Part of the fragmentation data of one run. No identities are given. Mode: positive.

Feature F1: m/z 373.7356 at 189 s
  133.0852 Th / 9999
  144.0758 Th / 2355
  166.0900 Th / 4789
  177.1116 Th / 3110
  188.1032 Th / 4332
  210.1163 Th / 4332
  221.1364 Th / 2554
  232.1286 Th / 5901
  243.1511 Th / 1911
  254.1424 Th / 2478
  362.2213 Th / 4868
  362.7243 Th / 8821
  363.2268 Th / 3789
  371.2350 Th / 2622

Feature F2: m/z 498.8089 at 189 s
  133.0855 Th / 4372
  177.1105 Th / 1999
  281.1524 Th / 2883
  317.1730 Th / 3859
  337.1063 Th / 3674
  338.1081 Th / 2325
  479.2787 Th / 4650
  479.7817 Th / 3257
  487.7931 Th / 6000
  488.2919 Th / 5068
  488.7963 Th / 2418
  490.2689 Th / 9999
  490.7691 Th / 3535
  491.2752 Th / 3210

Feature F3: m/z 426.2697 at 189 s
  133.0878 Th / 1853
  155.0694 Th / 1667
  175.0963 Th / 1455
  177.1115 Th / 2159
  263.1494 Th / 2676
  285.1624 Th / 2840
  307.1759 Th / 1409
  331.1827 Th / 1244
  415.2225 Th / 9999
  415.7272 Th / 5634
  416.2234 Th / 1620
  423.2014 Th / 1080
  423.7343 Th / 1901
  424.2400 Th / 2018

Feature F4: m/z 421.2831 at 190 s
  133.0854 Th / 619
  274.1404 Th / 360
  296.1532 Th / 438
  318.1659 Th / 349
  393.2109 Th / 426
  404.2341 Th / 3049
  404.7348 Th / 1376
  405.2356 Th / 371
  412.7468 Th / 8485
  413.2479 Th / 2800
  413.7496 Th / 760
  415.2250 Th / 9999
  415.7259 Th / 3154
  416.2262 Th / 674

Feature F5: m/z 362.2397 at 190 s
  133.0857 Th / 6538
  147.1041 Th / 1362
  155.0998 Th / 2568
  163.0737 Th / 1985
  168.1032 Th / 1129
  177.1112 Th / 8872
  195.1221 Th / 1556
  199.1258 Th / 9999
  221.1388 Th / 8987
  243.1512 Th / 4124
  265.1591 Th / 1829
  309.1861 Th / 1362
  326.2316 Th / 2607
  340.2113 Th / 2491

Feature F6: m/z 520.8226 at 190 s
  133.0853 Th / 1241
  331.1736 Th / 1258
  498.2520 Th / 1088
  501.2929 Th / 1854
  501.7918 Th / 1904
  502.3011 Th / 936
  509.8030 Th / 3791
  510.3062 Th / 1990
  510.8065 Th / 1377
  512.2818 Th / 9999
  512.7852 Th / 6430
  513.2921 Th / 1649
  518.3168 Th / 1769
  518.8168 Th / 1327

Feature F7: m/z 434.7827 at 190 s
  285.1571 Th / 4195
  390.7629 Th / 3119
  401.1874 Th / 5162
  404.2338 Th / 4624
  423.2151 Th / 3442
  423.7151 Th / 6559
  424.7163 Th / 4408
  426.2460 Th / 9999
  426.7515 Th / 5700
  427.2618 Th / 6451
  431.6995 Th / 3442
  432.1922 Th / 3442
  432.2291 Th / 3548
  433.2089 Th / 6021

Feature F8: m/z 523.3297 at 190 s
  155.0770 Th / 1157
  177.1098 Th / 1201
  243.1122 Th / 961
  261.1315 Th / 1462
  287.1574 Th / 1572
  393.2074 Th / 1048
  512.2799 Th / 9999
  512.7836 Th / 6899
  513.2875 Th / 2336
  513.7782 Th / 983
  520.2623 Th / 5175
  520.7945 Th / 7773
  521.2933 Th / 4082
  521.8030 Th / 1528

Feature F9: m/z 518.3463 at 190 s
  133.0867 Th / 1701
  305.1577 Th / 2036
  349.1786 Th / 3039
  393.2054 Th / 3191
  437.2357 Th / 1671
  501.2870 Th / 5712
  501.7868 Th / 2766
  502.2910 Th / 1520
  509.8010 Th / 9970
  510.3013 Th / 6503
  510.8052 Th / 2431
  512.2828 Th / 9999
  512.7811 Th / 7992
  513.2880 Th / 3403

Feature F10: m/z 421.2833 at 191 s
  133.0854 Th / 1245
  177.1120 Th / 409
  241.1337 Th / 442
  274.1382 Th / 448
  318.1648 Th / 454
  404.2328 Th / 3415
  404.7343 Th / 1327
  405.2363 Th / 462
  412.7458 Th / 7504
  413.2477 Th / 3435
  413.7472 Th / 820
  415.2235 Th / 9999
  415.7254 Th / 3755
  416.2253 Th / 759

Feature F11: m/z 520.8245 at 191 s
  305.1555 Th / 1153
  349.1844 Th / 1396
  393.2091 Th / 1551
  437.2315 Th / 1929
  501.2905 Th / 4213
  502.2894 Th / 1175
  509.8043 Th / 4167
  510.3046 Th / 3991
  510.8056 Th / 2195
  512.2816 Th / 9999
  512.7827 Th / 7363
  513.2877 Th / 2107
  518.3144 Th / 3481
  519.3185 Th / 1950

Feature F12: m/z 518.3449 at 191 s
  133.0839 Th / 944
  349.1848 Th / 1104
  393.2132 Th / 864
  437.2372 Th / 1747
  501.2846 Th / 2469
  501.7905 Th / 823
  502.2957 Th / 823
  509.8029 Th / 6064
  510.2627 Th / 964
  510.3056 Th / 3715
  510.8046 Th / 2129
  512.2828 Th / 9999
  512.7823 Th / 2027
  513.2739 Th / 1185

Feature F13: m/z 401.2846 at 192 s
  133.0855 Th / 1832
  177.1116 Th / 1011
  210.1164 Th / 482
  221.1386 Th / 513
  232.1303 Th / 685
  254.1417 Th / 507
  276.1553 Th / 592
  384.2358 Th / 3579
  384.7360 Th / 1975
  392.7489 Th / 8227
  393.2498 Th / 2658
  393.7500 Th / 818
  395.2265 Th / 9999
  395.7281 Th / 3296

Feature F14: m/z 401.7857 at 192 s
  133.0858 Th / 1996
  177.1126 Th / 1402
  221.1356 Th / 748
  232.1285 Th / 633
  254.1416 Th / 646
  384.2356 Th / 3899
  384.7367 Th / 1918
  385.2372 Th / 774
  392.7494 Th / 9086
  393.2492 Th / 3564
  393.7502 Th / 977
  395.2267 Th / 9999
  395.7279 Th / 4121
  396.2306 Th / 873

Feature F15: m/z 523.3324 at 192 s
  111.0442 Th / 2618
  133.0852 Th / 7996
  177.1102 Th / 2333
  239.1505 Th / 4235
  243.1224 Th / 2379
  283.1775 Th / 2667
  338.1877 Th / 2379
  360.2071 Th / 2667
  382.2233 Th / 2523
  512.2839 Th / 9999
  512.7848 Th / 4856
  520.2683 Th / 2570
  520.7958 Th / 5473
  521.2902 Th / 5617

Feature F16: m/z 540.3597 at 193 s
  133.0871 Th / 1798
  217.1042 Th / 810
  349.1822 Th / 893
  393.2135 Th / 1269
  437.2379 Th / 787
  523.3045 Th / 2115
  523.8034 Th / 1187
  531.8165 Th / 9154
  532.3193 Th / 3630
  532.8214 Th / 1986
  533.3222 Th / 740
  534.2955 Th / 9999
  534.7960 Th / 4055
  535.3021 Th / 1493

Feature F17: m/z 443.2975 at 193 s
  99.0435 Th / 364
  133.0859 Th / 915
  274.1416 Th / 511
  296.1532 Th / 533
  318.1669 Th / 400
  426.2456 Th / 3037
  426.7475 Th / 1484
  427.2502 Th / 431
  434.7606 Th / 9174
  435.2607 Th / 4096
  435.7618 Th / 1023
  437.2373 Th / 9999
  437.7393 Th / 3208
  438.2410 Th / 705

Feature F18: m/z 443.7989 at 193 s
  111.0437 Th / 398
  133.0856 Th / 986
  296.1535 Th / 355
  391.1923 Th / 370
  393.2096 Th / 462
  426.2462 Th / 2455
  426.7477 Th / 1150
  427.2498 Th / 464
  434.7598 Th / 7577
  435.2614 Th / 3322
  435.7627 Th / 1215
  437.2372 Th / 9999
  437.7393 Th / 2993
  438.2414 Th / 999

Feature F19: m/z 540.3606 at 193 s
  133.0852 Th / 1813
  217.1036 Th / 1608
  261.1318 Th / 1028
  305.1587 Th / 1457
  349.1811 Th / 1084
  393.2089 Th / 1084
  523.3047 Th / 3757
  523.8063 Th / 1495
  531.8177 Th / 8095
  532.3179 Th / 5737
  532.8218 Th / 2075
  534.2959 Th / 9999
  534.7962 Th / 6801
  535.2979 Th / 1365

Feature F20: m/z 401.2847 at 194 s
  133.0859 Th / 2373
  177.1136 Th / 1709
  254.1437 Th / 1582
  265.1642 Th / 1550
  382.2175 Th / 1645
  384.2361 Th / 7470
  384.7396 Th / 2247
  390.7334 Th / 2849
  392.7471 Th / 9999
  393.2109 Th / 3195
  393.2493 Th / 4272
  395.2275 Th / 8100
  395.7296 Th / 3672
  396.2256 Th / 2025

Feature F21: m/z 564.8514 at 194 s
  133.0855 Th / 4375
  156.0735 Th / 2250
  305.1631 Th / 2125
  437.2338 Th / 3438
  481.2598 Th / 3375
  545.3205 Th / 2814
  546.3233 Th / 3000
  553.8313 Th / 4375
  554.3334 Th / 3063
  556.3080 Th / 9999
  556.8101 Th / 4939
  557.3051 Th / 4124
  562.3478 Th / 5190
  562.8525 Th / 4627

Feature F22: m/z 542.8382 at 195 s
  133.0862 Th / 2793
  181.0494 Th / 4655
  185.0798 Th / 2309
  343.1027 Th / 3818
  393.2116 Th / 1843
  523.3037 Th / 3464
  527.1737 Th / 2680
  531.8153 Th / 4060
  532.3177 Th / 3183
  532.8170 Th / 2179
  534.2932 Th / 9999
  534.7979 Th / 3388
  540.3281 Th / 3147
  540.8288 Th / 2812

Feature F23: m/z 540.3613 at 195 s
  181.0492 Th / 6044
  185.0806 Th / 1806
  305.1574 Th / 1204
  343.1005 Th / 3925
  349.1827 Th / 2068
  393.2096 Th / 1230
  437.2354 Th / 3115
  523.3072 Th / 2330
  523.8035 Th / 2776
  527.1724 Th / 1963
  531.8180 Th / 6254
  532.3166 Th / 3535
  534.2944 Th / 9999
  534.7958 Th / 4162

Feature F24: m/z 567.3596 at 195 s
  133.0863 Th / 1905
  217.1005 Th / 971
  261.1306 Th / 1128
  331.1755 Th / 765
  349.1854 Th / 1031
  393.2069 Th / 862
  481.2678 Th / 959
  556.3085 Th / 8266
  556.8107 Th / 6552
  557.3101 Th / 2671
  564.2906 Th / 4841
  564.8187 Th / 9999
  565.3235 Th / 7983
  565.8240 Th / 2634

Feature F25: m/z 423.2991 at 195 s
  133.0856 Th / 1401
  177.1123 Th / 1000
  221.1385 Th / 592
  232.1296 Th / 643
  254.1402 Th / 518
  276.1539 Th / 456
  406.2485 Th / 3420
  406.7493 Th / 1282
  414.7619 Th / 8954
  415.2628 Th / 4184
  415.7647 Th / 1239
  417.2399 Th / 9999
  417.7415 Th / 3117
  418.2405 Th / 661

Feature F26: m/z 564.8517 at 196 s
  133.0859 Th / 2820
  261.1300 Th / 1574
  305.1555 Th / 1539
  349.1851 Th / 2232
  545.3162 Th / 2633
  553.8313 Th / 8745
  554.3321 Th / 6406
  554.8303 Th / 1951
  556.3073 Th / 9999
  556.8084 Th / 5439
  557.3096 Th / 2820
  562.3436 Th / 6498
  562.8445 Th / 5979
  563.3481 Th / 2010

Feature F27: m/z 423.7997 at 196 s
  133.0849 Th / 1501
  177.1117 Th / 916
  188.1005 Th / 605
  221.1388 Th / 576
  254.1411 Th / 886
  276.1557 Th / 1016
  406.2491 Th / 4580
  406.7496 Th / 1747
  414.7618 Th / 8007
  415.2624 Th / 3879
  415.7647 Th / 891
  417.2401 Th / 9999
  417.7418 Th / 3418
  418.2448 Th / 981

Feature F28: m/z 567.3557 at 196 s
  133.0853 Th / 943
  261.1292 Th / 723
  287.1550 Th / 558
  305.1574 Th / 847
  349.1856 Th / 875
  393.2082 Th / 1274
  394.2135 Th / 544
  556.3082 Th / 8017
  556.8100 Th / 5357
  557.3124 Th / 2390
  564.2917 Th / 2487
  564.8186 Th / 9999
  565.3226 Th / 5785
  565.8201 Th / 1935

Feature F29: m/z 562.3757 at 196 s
  133.0860 Th / 1356
  177.1115 Th / 935
  393.2092 Th / 2178
  437.2324 Th / 1469
  481.2640 Th / 1089
  545.3179 Th / 2794
  545.8194 Th / 1254
  553.8326 Th / 8417
  554.3322 Th / 5229
  554.8322 Th / 1881
  555.3241 Th / 1028
  556.3085 Th / 9999
  556.8088 Th / 5321
  557.3150 Th / 832

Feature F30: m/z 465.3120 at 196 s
  111.0438 Th / 351
  133.0857 Th / 1049
  177.1114 Th / 354
  318.1657 Th / 329
  437.2393 Th / 475
  448.2587 Th / 2352
  448.7607 Th / 814
  449.2606 Th / 545
  456.7728 Th / 9960
  457.2737 Th / 4108
  457.7767 Th / 1383
  459.2499 Th / 9999
  459.7518 Th / 3742
  460.2527 Th / 781

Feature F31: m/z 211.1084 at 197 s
  105.0334 Th / 3051
  106.0364 Th / 232
  123.0394 Th / 232
  133.0648 Th / 244
  149.0589 Th / 9999
  150.0633 Th / 1037
  150.0986 Th / 232
  151.0631 Th / 232
  165.0877 Th / 232
  185.0619 Th / 281
  193.1265 Th / 232
  209.0783 Th / 207
  209.1589 Th / 317

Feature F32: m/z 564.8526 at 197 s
  133.0852 Th / 2925
  243.1247 Th / 1739
  305.1591 Th / 2669
  393.2072 Th / 3168
  437.2352 Th / 2840
  481.2589 Th / 1808
  545.3210 Th / 3563
  553.8291 Th / 8553
  554.3333 Th / 9157
  556.3066 Th / 9970
  556.8093 Th / 6745
  557.3131 Th / 3718
  562.3454 Th / 9999
  562.8426 Th / 6969

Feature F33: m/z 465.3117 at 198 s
  99.0446 Th / 803
  133.0847 Th / 2043
  177.1112 Th / 1167
  296.1511 Th / 677
  435.2158 Th / 814
  437.2367 Th / 1230
  448.2606 Th / 2127
  448.7634 Th / 1053
  456.7733 Th / 9999
  457.2725 Th / 4536
  457.7731 Th / 1699
  459.2501 Th / 8622
  459.7525 Th / 4077
  460.2527 Th / 876

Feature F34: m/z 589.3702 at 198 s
  133.0849 Th / 1491
  177.1115 Th / 617
  217.1062 Th / 897
  305.1552 Th / 656
  349.1816 Th / 841
  393.2091 Th / 819
  437.2338 Th / 1026
  578.3218 Th / 6167
  578.8231 Th / 3163
  579.3215 Th / 1604
  586.3019 Th / 2590
  586.8330 Th / 9999
  587.3339 Th / 7759
  587.8329 Th / 3268

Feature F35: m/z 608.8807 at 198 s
  133.0847 Th / 2656
  287.1526 Th / 2101
  349.1833 Th / 1981
  437.2317 Th / 2874
  589.3456 Th / 2923
  597.8553 Th / 8572
  598.3563 Th / 4783
  598.8604 Th / 2173
  600.3351 Th / 9999
  600.8382 Th / 4395
  601.3376 Th / 3672
  606.3705 Th / 9102
  606.8701 Th / 7681
  607.3706 Th / 3452

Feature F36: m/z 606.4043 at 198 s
  113.0596 Th / 2420
  133.0859 Th / 6030
  305.1555 Th / 1841
  393.2101 Th / 1697
  437.2347 Th / 3178
  438.2388 Th / 1914
  481.2599 Th / 2347
  597.8571 Th / 7365
  598.3624 Th / 4947
  598.8607 Th / 2420
  599.3605 Th / 2275
  599.8579 Th / 2347
  600.3323 Th / 9999
  600.8345 Th / 5489

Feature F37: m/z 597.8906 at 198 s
  133.0857 Th / 9273
  221.1364 Th / 3252
  239.1447 Th / 2847
  261.1317 Th / 3821
  349.1836 Th / 3496
  437.2332 Th / 5936
  525.2797 Th / 4065
  565.2921 Th / 2927
  589.3427 Th / 9999
  589.8466 Th / 8538
  594.2911 Th / 4390
  594.8017 Th / 3741
  595.3174 Th / 3904
  595.8040 Th / 5447

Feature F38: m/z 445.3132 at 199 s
  102.0673 Th / 974
  133.0861 Th / 2812
  177.1113 Th / 1284
  254.1429 Th / 1019
  428.2609 Th / 2641
  428.7611 Th / 959
  434.7558 Th / 959
  436.7763 Th / 9237
  437.2385 Th / 908
  437.2766 Th / 5068
  437.7753 Th / 1196
  439.2523 Th / 9999
  439.7552 Th / 3108
  440.2539 Th / 1144

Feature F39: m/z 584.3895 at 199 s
  133.0847 Th / 3671
  217.1035 Th / 1553
  305.1578 Th / 1802
  393.2085 Th / 2173
  437.2342 Th / 2422
  481.2655 Th / 2004
  567.3320 Th / 2523
  567.8315 Th / 2229
  575.8436 Th / 8615
  576.3441 Th / 9009
  576.8484 Th / 2589
  578.3212 Th / 9999
  578.8223 Th / 6003
  579.3231 Th / 2173

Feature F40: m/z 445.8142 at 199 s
  133.0849 Th / 2885
  177.1107 Th / 1029
  210.1128 Th / 1069
  221.1380 Th / 898
  243.1493 Th / 868
  254.1417 Th / 1433
  428.2615 Th / 2824
  428.7639 Th / 999
  436.7754 Th / 9857
  437.2751 Th / 4289
  437.7809 Th / 2079
  439.2532 Th / 9999
  439.7549 Th / 3894
  440.2544 Th / 939

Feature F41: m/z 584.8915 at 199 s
  133.0850 Th / 2502
  305.1559 Th / 1004
  349.1817 Th / 1478
  393.2101 Th / 2549
  437.2339 Th / 2171
  481.2621 Th / 1573
  567.3340 Th / 1384
  567.8326 Th / 1118
  575.8435 Th / 9443
  576.3460 Th / 4588
  576.8466 Th / 2199
  578.3203 Th / 9999
  578.8241 Th / 6045
  579.3239 Th / 1820

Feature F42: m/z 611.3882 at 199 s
  133.0861 Th / 2594
  177.1102 Th / 1065
  195.1208 Th / 1065
  287.1499 Th / 1498
  327.1995 Th / 1044
  331.1758 Th / 1213
  375.1998 Th / 1266
  600.3351 Th / 6792
  600.8338 Th / 2953
  601.3417 Th / 1603
  608.3163 Th / 3576
  608.8450 Th / 9999
  609.3463 Th / 8029
  609.8520 Th / 2953

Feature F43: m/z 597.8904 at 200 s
  111.0453 Th / 1616
  133.0856 Th / 4520
  137.0600 Th / 1460
  155.0691 Th / 1102
  177.1104 Th / 1173
  239.1485 Th / 1230
  287.1479 Th / 1145
  305.1573 Th / 1717
  349.1843 Th / 2446
  393.2076 Th / 1932
  437.2351 Th / 2018
  589.3431 Th / 9999
  589.8478 Th / 6808
  590.3412 Th / 2647

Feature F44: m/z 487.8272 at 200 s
  99.0443 Th / 751
  133.0858 Th / 1363
  305.1565 Th / 682
  393.2071 Th / 789
  463.2493 Th / 897
  470.2704 Th / 1410
  470.7691 Th / 1426
  478.7865 Th / 8695
  479.2872 Th / 5576
  479.7894 Th / 1908
  480.2892 Th / 751
  481.2637 Th / 9999
  481.7639 Th / 3823
  482.2651 Th / 1816

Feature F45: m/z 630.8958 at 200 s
  133.0847 Th / 3328
  305.1575 Th / 1912
  349.1841 Th / 1611
  437.2363 Th / 2695
  481.2580 Th / 2168
  619.8705 Th / 3886
  620.3721 Th / 2184
  620.8768 Th / 1657
  622.3453 Th / 4321
  622.8497 Th / 3102
  623.3453 Th / 1491
  628.3833 Th / 9999
  628.8851 Th / 6568
  629.3900 Th / 3854

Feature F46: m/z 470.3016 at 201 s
  133.0859 Th / 2867
  177.1124 Th / 1987
  221.1400 Th / 1131
  232.1298 Th / 948
  450.2707 Th / 1929
  458.7868 Th / 4988
  459.2887 Th / 3932
  459.7912 Th / 2137
  461.2662 Th / 9999
  461.7670 Th / 4585
  462.2688 Th / 1509
  467.3022 Th / 3723
  467.8066 Th / 1718
  468.3005 Th / 1275

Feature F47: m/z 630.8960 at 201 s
  133.0854 Th / 5973
  177.1126 Th / 2500
  239.1490 Th / 1847
  283.1746 Th / 2006
  305.1584 Th / 1513
  393.2099 Th / 2326
  619.8704 Th / 4683
  620.3704 Th / 2803
  620.8691 Th / 1975
  622.3461 Th / 5925
  622.8486 Th / 4204
  628.3823 Th / 9999
  628.8849 Th / 5877
  629.3851 Th / 2835

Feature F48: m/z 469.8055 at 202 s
  133.0861 Th / 3661
  221.1418 Th / 1504
  265.1667 Th / 1153
  450.2750 Th / 2106
  458.7878 Th / 6392
  459.2508 Th / 2581
  459.2892 Th / 5390
  459.7877 Th / 1880
  461.2650 Th / 9999
  461.7675 Th / 4663
  467.3008 Th / 3909
  467.7612 Th / 1529
  467.8012 Th / 4762
  468.2617 Th / 1353

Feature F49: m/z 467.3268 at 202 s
  124.0826 Th / 1241
  133.0862 Th / 2381
  210.1435 Th / 868
  448.2620 Th / 1166
  450.2698 Th / 1787
  456.7709 Th / 1340
  457.2712 Th / 1612
  458.7892 Th / 9999
  459.2859 Th / 1538
  459.7541 Th / 1116
  460.2730 Th / 918
  461.2653 Th / 5336
  461.7685 Th / 3249
  462.2626 Th / 1564

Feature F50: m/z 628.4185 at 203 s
  133.0847 Th / 6426
  177.1119 Th / 1968
  261.1298 Th / 2052
  305.1581 Th / 2094
  349.1826 Th / 2052
  393.2100 Th / 2516
  437.2337 Th / 2593
  481.2619 Th / 3255
  525.2841 Th / 1953
  619.8689 Th / 7519
  620.3698 Th / 6846
  620.8737 Th / 2537
  622.3472 Th / 9999
  622.8497 Th / 5333

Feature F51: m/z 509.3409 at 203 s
  113.0597 Th / 1063
  133.0850 Th / 2282
  166.0906 Th / 947
  177.1132 Th / 1160
  391.1912 Th / 1431
  489.2552 Th / 1063
  492.2821 Th / 1818
  492.7839 Th / 1122
  500.7994 Th / 9999
  501.3041 Th / 4584
  501.8019 Th / 3442
  503.2781 Th / 6423
  503.7791 Th / 3596
  504.2758 Th / 1373

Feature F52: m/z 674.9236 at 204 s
  133.0850 Th / 3262
  239.1497 Th / 743
  349.1835 Th / 865
  393.2087 Th / 858
  437.2377 Th / 1838
  481.2613 Th / 1440
  525.2888 Th / 1141
  663.8951 Th / 2007
  664.3970 Th / 1539
  666.3716 Th / 1754
  666.8753 Th / 1379
  672.4088 Th / 9999
  672.9106 Th / 6862
  673.4104 Th / 2735

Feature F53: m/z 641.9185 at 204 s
  133.0854 Th / 9999
  155.0715 Th / 1635
  177.1107 Th / 2019
  243.1206 Th / 1406
  261.1298 Th / 1887
  305.1540 Th / 1310
  349.1820 Th / 1671
  375.1978 Th / 1274
  393.2106 Th / 1466
  437.2365 Th / 2248
  481.2646 Th / 1563
  633.3706 Th / 7922
  633.8710 Th / 6971
  634.3755 Th / 1755

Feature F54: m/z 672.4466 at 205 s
  133.0855 Th / 8563
  177.1109 Th / 2794
  305.1599 Th / 3054
  327.2026 Th / 2375
  349.1826 Th / 3421
  393.2118 Th / 3394
  437.2351 Th / 4309
  481.2591 Th / 5536
  525.2857 Th / 2768
  663.8969 Th / 9999
  664.3965 Th / 4881
  664.8992 Th / 2847
  666.3730 Th / 9162
  666.8750 Th / 2299

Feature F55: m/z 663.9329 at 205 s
  133.0863 Th / 9999
  221.1423 Th / 2680
  261.1313 Th / 2680
  283.1812 Th / 2959
  287.1498 Th / 3441
  393.2087 Th / 3640
  610.8754 Th / 2519
  655.3835 Th / 5440
  655.8884 Th / 2879
  660.3267 Th / 3159
  660.8419 Th / 4678
  661.3532 Th / 8161
  661.8559 Th / 3959
  662.3679 Th / 3319

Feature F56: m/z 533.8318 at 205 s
  133.0856 Th / 1430
  175.0980 Th / 766
  393.2114 Th / 834
  437.2345 Th / 1141
  481.2625 Th / 1362
  522.8154 Th / 5025
  523.3128 Th / 4735
  523.8184 Th / 1073
  525.2902 Th / 5226
  525.7894 Th / 3491
  526.2922 Th / 987
  531.3256 Th / 9999
  531.8260 Th / 7526
  532.3271 Th / 3560

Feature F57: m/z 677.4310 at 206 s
  133.0859 Th / 3454
  177.1104 Th / 771
  239.1488 Th / 651
  283.1748 Th / 815
  349.1834 Th / 733
  393.2097 Th / 999
  481.2618 Th / 977
  666.3710 Th / 2433
  666.8751 Th / 1661
  667.3777 Th / 836
  674.3570 Th / 3138
  674.8860 Th / 9999
  675.3883 Th / 9234
  675.8887 Th / 4389

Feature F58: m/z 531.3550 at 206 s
  133.0864 Th / 2546
  155.0684 Th / 1402
  177.1053 Th / 1550
  305.1628 Th / 1366
  357.1604 Th / 1366
  479.2454 Th / 1476
  497.8849 Th / 1181
  522.8122 Th / 9999
  523.3145 Th / 6424
  523.8140 Th / 2952
  525.2878 Th / 3874
  525.7940 Th / 5055
  526.2834 Th / 1660
  529.2604 Th / 2399

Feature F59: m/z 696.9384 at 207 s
  133.0854 Th / 3918
  177.1108 Th / 1135
  261.1290 Th / 1218
  393.2108 Th / 947
  437.2370 Th / 1454
  481.2631 Th / 1844
  525.2883 Th / 1016
  685.9089 Th / 1614
  686.4100 Th / 1253
  688.3834 Th / 1817
  688.8927 Th / 1093
  694.4234 Th / 9999
  694.9229 Th / 6007
  695.4257 Th / 3445

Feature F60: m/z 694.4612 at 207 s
  133.0857 Th / 9999
  177.1117 Th / 3435
  261.1316 Th / 2060
  331.1744 Th / 2033
  349.1823 Th / 2803
  437.2331 Th / 3022
  481.2615 Th / 4587
  525.2852 Th / 2884
  569.3162 Th / 1896
  685.9109 Th / 8104
  686.4126 Th / 4314
  686.9181 Th / 2527
  688.3907 Th / 5441
  688.8885 Th / 4339

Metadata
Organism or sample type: Homo sapiens
Mass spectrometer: maXis
Preparation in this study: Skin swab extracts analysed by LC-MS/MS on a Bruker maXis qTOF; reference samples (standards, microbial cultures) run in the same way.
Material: skin swab
Study: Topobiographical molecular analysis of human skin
